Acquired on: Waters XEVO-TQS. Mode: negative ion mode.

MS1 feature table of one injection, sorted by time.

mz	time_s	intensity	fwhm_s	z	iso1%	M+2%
116.636	11	2.0e6	26	-	-	-
199.167	13	2.2e6	32	-	-	-
116.969	13	2.1e6	14	-	-	-
166.048	15	1.7e6	30	-	-	-
193.714	15	1.7e6	20	-	-	-
238.803	15	1.4e6	16	-	-	-
186.465	17	1.7e6	32	-	-	-
109.121	19	1.8e6	20	-	-	-
249.111	21	2.0e6	52	-	-	-
165.915	21	1.5e6	22	-	-	-
212.468	21	1.3e6	14	-	-	-
136.720	23	2.1e6	18	-	-	-
268.596	23	1.7e6	12	-	-	-
197.105	23	1.5e6	28	-	-	-
134.792	25	1.9e6	36	-	-	-
186.531	25	1.7e6	12	-	-	-
232.286	25	1.7e6	14	-	-	-
196.839	25	1.6e6	16	-	-	-
136.122	25	1.5e6	30	-	-	-
254.032	25	1.1e6	16	-	-	-
132.797	27	2.0e6	30	-	-	-
259.219	27	1.6e6	16	-	-	-
420.889	27	1.6e6	16	-	-	-
293.070	29	2.1e6	26	-	-	-
267.133	29	1.9e6	26	-	-	-
293.003	29	1.8e6	30	-	-	-
259.485	29	1.5e6	18	-	-	-
232.485	31	1.7e6	24	-	-	-
232.552	33	1.8e6	30	-	-	-
311.358	33	1.6e6	22	-	-	-
157.802	35	2.1e6	14	-	-	-
116.969	35	1.9e6	20	-	-	-
338.558	35	1.8e6	30	-	-	-
339.223	35	1.8e6	30	-	-	-
265.338	35	1.7e6	14	-	-	-
157.669	35	1.6e6	10	-	-	-
151.418	37	2.0e6	14	-	-	-
138.715	37	2.0e6	14	-	-	-
186.797	37	1.9e6	28	-	-	-
262.944	43	1.9e6	16	-	-	-
